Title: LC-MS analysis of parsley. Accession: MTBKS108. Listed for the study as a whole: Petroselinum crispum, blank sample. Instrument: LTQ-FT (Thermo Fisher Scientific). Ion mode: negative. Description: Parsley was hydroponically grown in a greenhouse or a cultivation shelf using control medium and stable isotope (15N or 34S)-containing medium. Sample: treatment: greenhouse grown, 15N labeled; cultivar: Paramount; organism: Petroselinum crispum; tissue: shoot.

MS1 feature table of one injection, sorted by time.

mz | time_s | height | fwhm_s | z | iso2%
472.9252 | 569 | 2.2e4 | 46 | - | -
614.9003 | 576 | 2.7e4 | 42 | - | -
630.8778 | 579 | 7.2e4 | 46 | 1 | 7
387.9404 | 579 | 5.2e4 | 44 | - | -
746.8558 | 579 | 2.8e4 | 42 | - | -
616.8975 | 581 | 1.9e4 | 39 | - | -
586.9057 | 583 | 2.3e4 | 42 | - | -
615.9014 | 583 | 1.9e4 | 39 | - | -
732.8404 | 586 | 2.2e4 | 44 | - | -
504.9154 | 586 | 2.0e4 | 39 | 1 | -
587.9065 | 586 | 1.9e4 | 31 | - | -
747.8566 | 586 | 1.7e4 | 35 | 1 | -
273.9601 | 588 | 8.9e4 | 44 | 1 | -
388.9373 | 588 | 6.3e4 | 46 | - | -
602.8831 | 588 | 5.4e4 | 46 | 1 | 50
762.8329 | 589 | 4.3e4 | 42 | - | -
632.8749 | 589 | 3.9e4 | 46 | 1 | 24
744.8580 | 589 | 3.7e4 | 42 | 1 | -
526.2024 | 589 | 2.0e4 | 25 | - | -
875.8171 | 592 | 3.0e4 | 35 | 2 | -
874.8159 | 592 | 2.3e4 | 42 | - | -
760.8355 | 594 | 6.3e4 | 42 | - | -
876.8148 | 594 | 3.1e4 | 40 | 1 | -
649.9987 | 594 | 2.0e4 | 25 | - | -
403.9178 | 595 | 7.1e4 | 44 | 1 | -
581.5793 | 595 | 2.1e4 | 42 | - | -
488.9028 | 595 | 1.9e4 | 46 | 1 | 39
733.8418 | 595 | 1.6e4 | 39 | 1 | -
907.7727 | 595 | 1.6e4 | 23 | - | -
618.8604 | 597 | 8.7e4 | 44 | 1 | 38
678.8107 | 597 | 4.0e4 | 23 | 1 | 24
1005.7756 | 597 | 2.2e4 | 28 | 2 | -
419.8950 | 597 | 1.9e4 | 35 | - | -
1004.7749 | 597 | 1.8e4 | 42 | - | -
1020.7515 | 597 | 1.8e4 | 23 | - | -
748.8186 | 597 | 1.6e4 | 28 | - | -
646.8552 | 599 | 9.4e4 | 42 | 1 | 38
662.8327 | 599 | 8.7e4 | 30 | 1 | 29
776.8129 | 599 | 7.7e4 | 32 | 1 | 47
761.8362 | 599 | 4.6e4 | 42 | - | -
890.7941 | 599 | 3.5e4 | 37 | 1 | 67
526.1956 | 599 | 2.1e4 | 23 | - | -
763.8340 | 599 | 1.9e4 | 42 | - | -
690.6237 | 599 | 1.6e4 | 19 | - | -
304.9143 | 602 | 7.9e4 | 30 | - | -
792.7908 | 602 | 4.9e4 | 22 | 1 | 29
634.8381 | 602 | 4.2e4 | 25 | - | -
289.9377 | 602 | 2.7e4 | 46 | 1 | -
906.7720 | 602 | 2.5e4 | 25 | - | -
1021.7523 | 602 | 1.9e4 | 17 | 1 | 47
504.8806 | 602 | 1.7e4 | 40 | 1 | -
613.8888 | 602 | 1.6e4 | 25 | - | -
434.8725 | 604 | 4.1e4 | 30 | - | -
564.8305 | 604 | 2.8e4 | 22 | - | -
808.7686 | 604 | 1.7e4 | 19 | 1 | 24
212.9211 | 639 | 2.1e4 | 8 | - | -
784.6762 | 647 | 6.3e4 | 17 | 1 | 63
700.7150 | 647 | 6.2e4 | 17 | 1 | 50
759.6686 | 647 | 6.1e4 | 15 | 1 | 22
616.7540 | 647 | 5.7e4 | 17 | - | -
843.6305 | 647 | 5.6e4 | 10 | 1 | -
952.5992 | 647 | 5.2e4 | 15 | 1 | 80
927.5917 | 647 | 4.8e4 | 10 | - | -
758.6698 | 647 | 4.7e4 | 15 | - | -
1222.4564 | 647 | 4.7e4 | 12 | 1 | 37
532.7929 | 647 | 4.7e4 | 20 | - | -
972.5689 | 647 | 4.7e4 | 15 | - | -
804.6461 | 647 | 4.0e4 | 15 | - | -
842.6311 | 647 | 3.5e4 | 10 | - | -
1306.4174 | 647 | 3.3e4 | 10 | 1 | 36
877.6235 | 647 | 3.2e4 | 12 | 1 | -
448.8315 | 647 | 3.2e4 | 20 | - | -
926.5926 | 647 | 3.1e4 | 10 | - | -
212.9210 | 647 | 3.0e4 | 14 | - | -
793.6625 | 647 | 3.0e4 | 15 | 1 | 23
835.6431 | 647 | 2.8e4 | 10 | 1 | 41
961.5847 | 647 | 2.7e4 | 12 | 1 | -
919.6048 | 647 | 2.6e4 | 12 | 1 | 37
709.7007 | 647 | 2.4e4 | 12 | 1 | -
751.6825 | 647 | 2.4e4 | 15 | - | -
364.8701 | 647 | 2.4e4 | 20 | - | -
667.7208 | 647 | 2.3e4 | 10 | 1 | -
708.7020 | 647 | 2.3e4 | 12 | - | -
719.6897 | 647 | 2.3e4 | 12 | - | -
1120.5221 | 647 | 2.2e4 | 12 | 1 | 91
750.6822 | 647 | 2.2e4 | 12 | - | -
834.6443 | 647 | 2.2e4 | 12 | - | -
792.6630 | 647 | 2.1e4 | 12 | - | -
1045.5459 | 647 | 2.1e4 | 10 | 1 | -
666.7219 | 647 | 2.0e4 | 12 | - | -
1304.4200 | 647 | 2.0e4 | 10 | 1 | -
552.7632 | 647 | 2.0e4 | 17 | - | -
876.6247 | 647 | 1.7e4 | 10 | - | -
1088.5263 | 647 | 1.7e4 | 10 | 1 | -
534.7910 | 647 | 1.6e4 | 17 | - | -
718.1888 | 647 | 1.6e4 | 10 | 1 | -
1138.4943 | 649 | 8.7e4 | 12 | 1 | 37
1136.4956 | 649 | 6.5e4 | 12 | 1 | -
868.6378 | 649 | 6.3e4 | 17 | 1 | 67
888.6066 | 649 | 5.3e4 | 12 | 1 | 14
675.7077 | 649 | 4.8e4 | 15 | 1 | 14
928.5910 | 649 | 4.6e4 | 10 | 1 | -
720.6845 | 649 | 4.5e4 | 15 | - | -
674.7088 | 649 | 4.0e4 | 15 | - | -
1056.5320 | 649 | 4.0e4 | 12 | - | -
1036.5603 | 649 | 3.8e4 | 12 | 1 | 78
1220.4573 | 649 | 3.6e4 | 10 | 1 | -
1011.5534 | 649 | 3.4e4 | 10 | 1 | 67
1095.5144 | 649 | 3.3e4 | 7 | 1 | 41
636.7240 | 649 | 2.8e4 | 15 | - | -
633.7257 | 649 | 2.8e4 | 12 | - | -
752.6807 | 649 | 2.7e4 | 10 | 1 | -
971.5729 | 649 | 2.6e4 | 12 | - | -
618.7520 | 649 | 2.5e4 | 17 | - | -
1003.5666 | 649 | 2.5e4 | 12 | 1 | 41
1055.5352 | 649 | 2.5e4 | 12 | - | -
803.6495 | 649 | 2.4e4 | 12 | - | -
1010.5527 | 649 | 2.0e4 | 10 | - | -
1129.5084 | 649 | 1.9e4 | 10 | 1 | 39
1264.4384 | 649 | 1.8e4 | 10 | 1 | -
1390.3810 | 649 | 1.8e4 | 10 | 1 | 41
802.1499 | 649 | 1.7e4 | 10 | 1 | -
1206.4820 | 649 | 1.7e4 | 12 | - | -
1179.4752 | 649 | 1.6e4 | 12 | 1 | 91
844.1314 | 649 | 1.6e4 | 10 | - | -
650.0294 | 651 | 2.2e4 | 19 | - | -
724.6425 | 654 | 6.9e4 | 7 | - | -
808.6044 | 654 | 6.7e4 | 7 | - | -
974.5276 | 654 | 5.0e4 | 9 | - | -
892.5649 | 654 | 4.9e4 | 9 | - | -
472.7598 | 654 | 3.5e4 | 20 | - | -
1064.4468 | 654 | 3.3e4 | 7 | - | -
622.7101 | 654 | 2.6e4 | 7 | - | -
388.7984 | 654 | 2.3e4 | 22 | - | -
386.8002 | 656 | 8.7e4 | 20 | - | -
730.5984 | 656 | 6.6e4 | 18 | - | -
896.5235 | 656 | 6.3e4 | 9 | - | -
302.8389 | 656 | 6.3e4 | 20 | - | -
814.5599 | 656 | 5.8e4 | 18 | - | -
646.6383 | 656 | 5.2e4 | 16 | - | -
986.4421 | 656 | 3.8e4 | 14 | - | -
1072.4016 | 656 | 3.1e4 | 14 | - | -
1070.4034 | 656 | 2.5e4 | 14 | - | -
774.5585 | 656 | 2.3e4 | 11 | 1 | -
524.7217 | 656 | 2.2e4 | 14 | - | -
771.5796 | 656 | 2.0e4 | 7 | 1 | -
684.6410 | 656 | 1.9e4 | 9 | - | -
1156.3639 | 656 | 1.8e4 | 14 | - | -
732.5780 | 656 | 1.7e4 | 11 | - | -
770.5815 | 656 | 1.7e4 | 14 | - | -
734.5571 | 658 | 5.6e4 | 14 | - | -
522.7236 | 658 | 5.4e4 | 16 | - | -
818.5189 | 658 | 5.3e4 | 14 | 1 | 81
476.7180 | 658 | 4.0e4 | 14 | - | -
904.4781 | 658 | 3.8e4 | 14 | - | -
992.3984 | 658 | 2.8e4 | 11 | - | -
392.7565 | 658 | 2.3e4 | 14 | - | -
1076.3593 | 658 | 2.3e4 | 11 | - | -
444.7186 | 658 | 2.1e4 | 9 | - | -
613.9185 | 658 | 2.0e4 | 19 | - | -
566.6353 | 658 | 1.9e4 | 11 | - | -
780.5635 | 658 | 1.7e4 | 9 | - | -
648.6176 | 658 | 1.6e4 | 9 | - | -
490.7239 | 660 | 8.3e4 | 11 | - | -
542.6858 | 660 | 8.1e4 | 9 | - | -
626.6466 | 660 | 7.4e4 | 9 | - | -
574.6854 | 660 | 7.0e4 | 11 | - | -
438.7622 | 660 | 6.7e4 | 14 | - | -
316.8449 | 660 | 6.4e4 | 11 | - | -
696.6017 | 660 | 6.4e4 | 14 | - | -
400.8062 | 660 | 6.1e4 | 14 | - | -
664.6024 | 660 | 5.6e4 | 11 | - | -
612.6411 | 660 | 5.5e4 | 11 | - | -
716.5642 | 660 | 5.2e4 | 9 | - | -
354.8008 | 660 | 4.3e4 | 14 | - | -
824.4749 | 660 | 4.1e4 | 11 | 1 | 91
406.7627 | 660 | 4.1e4 | 9 | - | -
830.4310 | 660 | 3.9e4 | 9 | - | -
736.5544 | 660 | 3.8e4 | 14 | - | -
698.5992 | 660 | 3.6e4 | 11 | - | -
232.8836 | 660 | 3.5e4 | 9 | - | -
786.5190 | 660 | 3.3e4 | 11 | - | -
994.3958 | 660 | 3.3e4 | 14 | - | -
910.4349 | 660 | 3.3e4 | 11 | - | -
908.4369 | 660 | 3.3e4 | 11 | - | -
832.4285 | 660 | 3.1e4 | 9 | - | -
452.7681 | 660 | 2.9e4 | 9 | - | -
702.5582 | 660 | 2.9e4 | 11 | - | -
580.6418 | 660 | 2.8e4 | 9 | - | -
650.5966 | 660 | 2.8e4 | 11 | 1 | 62
628.6439 | 660 | 2.6e4 | 9 | - | -
748.5631 | 660 | 2.6e4 | 9 | - | -
658.6461 | 660 | 2.6e4 | 11 | - | -
1078.3572 | 660 | 2.6e4 | 11 | - | -
576.6831 | 660 | 2.5e4 | 11 | - | -
614.6388 | 660 | 2.5e4 | 11 | - | -
308.7954 | 660 | 2.4e4 | 11 | - | -
788.5167 | 660 | 2.2e4 | 11 | - | -
544.6839 | 660 | 2.2e4 | 9 | - | -
666.6003 | 660 | 2.1e4 | 11 | - | -
